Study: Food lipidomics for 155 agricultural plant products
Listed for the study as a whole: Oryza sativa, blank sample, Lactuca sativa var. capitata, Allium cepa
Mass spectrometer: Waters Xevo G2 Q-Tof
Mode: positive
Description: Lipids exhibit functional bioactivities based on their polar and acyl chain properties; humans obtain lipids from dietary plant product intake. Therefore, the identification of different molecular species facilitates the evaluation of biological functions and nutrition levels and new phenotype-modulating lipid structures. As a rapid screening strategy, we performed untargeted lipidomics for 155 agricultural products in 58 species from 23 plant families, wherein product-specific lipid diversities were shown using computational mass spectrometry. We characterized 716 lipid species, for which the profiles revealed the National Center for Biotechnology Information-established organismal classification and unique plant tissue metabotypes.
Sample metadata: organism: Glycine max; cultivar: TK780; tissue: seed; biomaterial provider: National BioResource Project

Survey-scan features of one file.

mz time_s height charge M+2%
276.1423 102 8.2e2 - -
328.2789 102 8.1e2 - -
324.2905 102 6.4e2 - -
182.1899 102 5.7e2 - -
199.1743 103 9.3e2 - -
285.1652 104 5.8e2 - -
313.2805 104 5.8e2 - -
260.1505 105 1.3e3 - -
262.1677 105 9.4e2 - -
239.1983 105 6.2e2 - -
151.0964 105 1.7e3 - -
274.1615 105 1.0e3 - -
129.1011 105 1.0e3 - -
405.2589 105 9.4e2 - -
169.1257 105 6.8e2 - -
302.1919 105 6.4e2 - -
147.9325 106 2.3e3 - -
171.1488 106 1.3e3 - -
255.1580 106 1.1e3 - -
167.1092 106 9.7e2 - -
209.1208 106 9.7e2 - -
228.2322 106 6.6e2 - -
195.1030 106 6.4e2 - -
213.1395 106 1.0e3 - -
622.3693 106 9.6e2 - -
223.1367 106 8.8e2 - -
181.1234 106 7.4e2 - -
257.1388 106 6.8e2 - -
269.2476 106 1.7e3 - -
241.1421 106 1.1e3 - -
244.1549 106 8.6e2 - -
297.2404 106 1.2e3 - -
179.1117 106 6.9e2 - -
318.1921 106 6.8e2 - -
197.1199 107 1.0e3 - -
500.2667 107 8.3e2 - -
289.2378 107 2.2e3 - -
188.9592 107 1.6e3 - -
251.1790 107 1.1e3 - -
253.1810 107 6.7e2 - -
255.2019 107 6.5e2 - -
497.3442 107 1.1e3 - -
141.0937 107 7.6e2 - -
239.1595 107 6.4e2 - -
279.2323 108 1.3e3 - -
297.2454 108 1.2e3 - -
171.1441 108 1.9e3 - -
229.1046 108 7.4e2 - -
293.1720 108 6.6e2 - -
237.1489 108 6.5e2 - -
241.1078 108 6.4e2 - -
482.4051 108 5.8e2 - -
246.1699 108 1.1e3 - -
283.1543 108 7.8e2 - -
239.1268 108 7.6e2 - -
627.3429 108 7.6e2 - -
195.1257 108 6.7e2 - -
614.4885 108 6.2e2 - -
209.1161 108 1.1e3 - -
211.0979 108 8.3e2 - -
391.2816 108 7.8e2 - -
213.1505 108 7.5e2 - -
319.2211 108 6.2e2 - -
195.1073 108 6.0e2 - -
193.1219 109 7.9e2 - -
255.2320 109 7.6e2 - -
187.0939 109 7.4e2 - -
253.1776 109 7.1e2 - -
199.1727 109 7.1e2 - -
179.1021 109 6.1e2 - -
304.1755 109 6.1e2 - -
225.1131 109 1.0e3 - -
269.1784 109 8.8e2 - -
570.4585 109 6.3e2 - -
139.0742 109 6.0e2 - -
185.1192 109 1.2e3 - -
627.3287 109 9.0e2 - -
225.1070 109 6.5e2 - -
271.1938 109 5.7e2 - -
311.2944 109 2.3e3 - -
171.1517 109 1.7e3 - -
267.1630 109 1.2e3 - -
253.1421 109 9.5e2 - -
311.1847 109 9.2e2 - -
283.1134 109 8.1e2 - -
245.1366 109 7.9e2 - -
271.1858 110 1.1e3 - -
171.1472 110 1.1e3 - -
119.0909 110 8.4e2 - -
262.1667 110 7.3e2 - -
205.0866 110 1.7e3 - -
229.1433 110 1.3e3 - -
570.4695 110 6.9e2 - -
167.1065 110 1.1e3 - -
318.1839 110 1.0e3 - -
185.1148 110 9.0e2 - -
276.1390 110 8.3e2 - -
151.0998 110 6.0e2 - -
322.2751 110 9.2e2 - -
244.1569 110 7.8e2 - -
520.3330 111 1.2e3 - -
255.1934 111 8.5e2 - -
454.2940 111 8.4e2 - -
141.0939 111 8.3e2 - -
281.2474 111 7.2e2 - -
220.1549 111 6.0e2 - -
269.2478 111 1.6e3 - -
255.1602 111 1.3e3 - -
188.9611 111 1.3e3 - -
139.0495 111 1.2e3 - -
487.2920 111 1.2e3 - -
228.2347 111 1.0e3 - -
225.1505 111 8.8e2 - -
255.1162 111 8.6e2 - -
153.0962 111 7.6e2 - -
545.3441 111 7.6e2 - -
672.4217 111 7.1e2 - -
113.0602 111 6.9e2 - -
182.1893 111 6.5e2 - -
188.9520 111 6.5e2 - -
215.1318 111 5.7e2 - -
241.1424 112 1.1e3 - -
137.0971 112 7.5e2 - -
185.0793 112 6.9e2 - -
241.2159 112 6.6e2 - -
109.1028 112 6.4e2 - -
201.1109 112 1.2e3 - -
299.2581 112 1.0e3 - -
227.1994 112 7.1e2 - -
156.0769 112 5.8e2 - -
155.1070 113 1.3e3 - -
260.1521 113 1.2e3 - -
157.0863 113 1.2e3 - -
253.1782 113 9.1e2 - -
156.1143 113 7.0e2 - -
295.2185 113 5.9e2 - -
246.1387 113 5.7e2 - -
526.4359 113 7.1e2 - -
109.0650 113 6.7e2 - -
153.0919 113 6.2e2 - -
151.0958 113 6.0e2 - -
288.1827 114 9.0e2 - -
438.3805 114 8.1e2 - -
304.1721 114 6.7e2 - -
522.3612 114 2.0e3 1 -
518.3207 114 1.6e3 - -
227.2036 114 7.1e2 - -
255.1629 115 1.5e3 - -
297.2455 115 6.8e2 - -
163.1310 115 6.6e2 - -
283.2630 115 6.1e2 - -
346.2729 115 6.8e2 - -
181.1213 116 1.0e3 - -
334.3133 116 9.9e2 - -
391.2865 116 8.9e2 - -
209.0755 116 8.7e2 - -
274.1603 116 6.1e2 - -
215.1304 116 6.1e2 - -
195.1019 116 6.1e2 - -
311.2939 117 2.1e3 - -
185.1190 117 1.1e3 - -
267.1531 117 9.1e2 - -
267.1237 117 7.4e2 - -
285.1682 117 5.9e2 - -
213.1469 117 1.2e3 - -
255.1576 117 1.2e3 - -
115.0763 117 9.3e2 - -
199.0985 117 8.6e2 - -
271.1924 117 7.6e2 - -
280.1626 117 7.0e2 - -
137.0945 117 7.0e2 - -
170.0881 117 6.8e2 - -
139.1129 117 5.8e2 - -
169.1230 117 1.2e3 - -
274.1659 117 1.2e3 - -
271.1530 117 9.3e2 - -
157.0869 117 7.5e2 - -
309.2778 117 6.9e2 - -
288.1765 117 6.6e2 - -
237.1589 118 9.2e2 - -
211.0965 118 8.6e2 - -
121.0995 118 7.8e2 - -
127.0761 118 7.3e2 - -
228.2316 118 6.1e2 - -
309.2845 118 6.0e2 - -
245.1348 118 5.9e2 - -
129.1024 118 9.9e2 - -
552.3575 118 7.2e2 - -
197.1547 118 6.5e2 - -
195.1386 118 9.5e2 - -
185.1159 118 9.1e2 - -
526.4353 118 6.9e2 - -
316.1732 118 5.6e2 - -
570.4601 119 8.4e2 - -
288.1806 119 8.2e2 - -
190.9580 119 1.5e3 - -
251.1881 119 8.6e2 - -
253.1458 119 8.1e2 - -
319.2884 119 7.1e2 - -
255.1609 119 1.0e3 - -
